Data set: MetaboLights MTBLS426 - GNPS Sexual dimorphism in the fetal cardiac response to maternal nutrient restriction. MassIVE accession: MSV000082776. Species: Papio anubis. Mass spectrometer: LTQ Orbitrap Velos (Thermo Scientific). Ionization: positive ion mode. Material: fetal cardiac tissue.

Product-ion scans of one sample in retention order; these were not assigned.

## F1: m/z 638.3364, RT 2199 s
580.6368,42|581.3215,131|582.3253,999|620.7397,87|621.3807,587

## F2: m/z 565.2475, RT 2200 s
271.2944,106|279.1930,64|335.2118,161|453.2313,62|509.2867,999

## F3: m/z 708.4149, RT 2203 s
184.0236,216|367.3446,70|390.3591,267|392.4551,140|468.4138,108|473.5315,116|524.6294,68|559.3279,69|585.7869,69|588.6019,80|621.4380,999|648.9578,124|650.6833,71|662.6810,77|666.2883,77|689.8214,84|690.6564,454|691.6229,120

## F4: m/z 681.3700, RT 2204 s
341.2831,43|441.2682,49|527.4684,42|555.0997,69|556.4633,86|564.6516,104|583.7870,44|621.4358,999|622.5161,347|663.4608,198

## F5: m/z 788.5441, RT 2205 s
183.9784,554|364.3177,50|603.6481,756|643.5072,206|644.3542,41|647.6687,467|664.7040,41|665.6684,48|688.6525,85|728.7349,52|729.5119,42|752.7266,44|770.6517,999|771.7291,115

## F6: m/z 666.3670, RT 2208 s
271.2058,64|279.1144,84|335.1773,94|433.1542,59|453.1228,76|509.1853,379|565.2482,137|621.3099,999

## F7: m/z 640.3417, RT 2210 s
434.2179,45|542.5696,54|580.5087,84|583.8359,189|584.4692,189|622.7245,183|623.5722,999

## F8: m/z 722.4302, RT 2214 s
184.0565,617|439.4610,115|451.5300,203|452.4056,413|478.4178,222|496.4891,114|580.5300,149|581.5331,143|602.1836,153|621.4626,173|622.4954,229|623.4742,183|624.3553,144|652.0740,206|662.7028,140|704.6714,999|705.6296,483|714.0711,135

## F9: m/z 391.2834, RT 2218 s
71.1056,107|113.0723,215|148.9744,999|167.0045,285|261.2065,100|279.1409,851

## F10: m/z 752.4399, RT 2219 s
184.0631,360|361.0303,90|364.3704,160|512.4213,135|538.6504,95|608.5596,112|610.8546,108|611.5869,450|621.5070,442|622.5984,180|654.4572,999|685.5587,148|692.4650,138|693.4387,292|694.6413,113|720.7214,130|733.8915,195|734.4958,561

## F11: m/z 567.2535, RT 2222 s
271.3087,46|272.3426,41|273.2975,44|280.2387,48|335.3693,41|336.2727,89|337.2288,126|455.2099,81|507.4973,40|510.2323,304|511.2992,999|549.6242,73

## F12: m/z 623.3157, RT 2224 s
147.1169,49|148.1203,24|189.1641,17|239.0466,17|244.9976,46|295.1101,21|296.1122,18|321.0290,20|377.0919,39|378.0949,40|433.1541,258|434.1572,417|435.1598,117|566.2521,18|623.3167,999

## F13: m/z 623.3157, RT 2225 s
242.1590,44|271.2572,69|272.1767,89|273.1781,60|279.0717,48|280.0807,54|335.1730,74|336.1808,106|337.1840,97|433.1830,218|434.1935,329|435.1898,61|454.1136,58|509.2350,56|510.2646,257|511.2442,411|566.3359,325|567.2963,999

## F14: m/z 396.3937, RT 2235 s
111.0937,82|130.0761,62|194.1732,87|209.8377,50|241.0921,153|245.2377,60|257.2902,70|303.3776,50|307.9086,51|339.2658,60|351.2732,96|352.4258,74|360.4014,65|361.4395,197|364.3736,98|378.3202,999|379.3738,513|380.2682,50

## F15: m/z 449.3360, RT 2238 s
177.1015,61|207.0399,59|233.2660,57|314.3670,69|315.3717,128|335.2685,61|378.6970,110|384.9231,85|389.2828,99|393.2004,112|403.4708,58|407.3687,76|419.6959,82|426.2611,66|430.4363,103|431.5164,999|433.3116,110|440.1110,196

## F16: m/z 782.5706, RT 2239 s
184.0020,999|641.6021,183|764.5945,123

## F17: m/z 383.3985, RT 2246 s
95.0858,737|109.1008,999|139.0625,368|159.1167,506|247.2417,638|250.1755,422|257.7247,481|341.2270,406|360.3079,339|365.3114,364

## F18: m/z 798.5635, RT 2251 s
184.0177,380|615.6551,49|657.6037,52|658.5967,43|738.7244,55|739.6266,248|780.6802,999

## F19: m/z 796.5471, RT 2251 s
184.0731,999|613.4792,184|737.4718,147|796.5473,115

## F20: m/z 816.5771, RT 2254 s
184.0011,247|341.4114,80|639.7188,56|675.5457,125|739.6232,42|780.7502,70|782.7087,124|798.6387,999

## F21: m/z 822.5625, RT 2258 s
146.9818,108|184.0731,479|639.4944,999|681.5060,53|763.4871,195

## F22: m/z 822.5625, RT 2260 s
639.5869,113|681.6210,65|763.5684,999|804.6207,175

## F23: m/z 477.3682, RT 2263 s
338.1585,79|351.3745,76|362.3482,61|393.3193,104|403.4558,293|409.3799,138|417.1551,113|418.2904,94|419.3737,152|441.5213,240|442.1907,129|445.4774,549|449.4311,66|456.4715,80|459.4337,999|460.4755,477|463.5018,88|467.9780,135

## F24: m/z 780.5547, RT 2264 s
183.9976,999|544.4648,48|639.5838,421|721.6899,109|737.5787,56|762.6329,480

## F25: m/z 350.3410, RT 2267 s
86.0450,344|107.9849,339|109.1062,126|137.1115,151|140.8356,256|154.0250,183|163.1921,258|208.1581,217|219.1153,335|262.2086,94|280.3336,231|290.1174,893|305.3365,283|323.9681,197|333.3937,999|340.8517,186

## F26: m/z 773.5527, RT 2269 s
183.9712,999|185.0268,211|755.5999,202

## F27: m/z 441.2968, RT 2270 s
128.9670,287|283.2795,279|301.2170,433|315.2538,879|316.1614,174|329.2823,265|376.2028,217|381.2629,538|383.1793,221|398.1285,159|399.9090,200|409.7536,349|411.2153,382|411.8702,336|420.3799,194|422.6626,148|423.4568,999|424.4863,307

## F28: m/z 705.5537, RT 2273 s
184.0270,469|421.3878,50|451.3853,999|464.5292,72|465.5201,804|647.5797,42|687.7369,499

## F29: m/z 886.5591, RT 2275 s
599.5070,119|602.3301,174|626.6116,417|674.5417,201|701.6573,513|730.6486,157|745.2127,139|797.5172,145|799.5519,228|824.8663,105|826.6186,279|827.6982,482|828.4752,121|841.7605,109|842.5945,136|854.7328,115|868.6149,999|869.6241,144

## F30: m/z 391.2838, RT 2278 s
71.0532,98|113.0479,247|148.9576,999|166.9536,276|261.0753,109|279.1354,884|373.3741,55
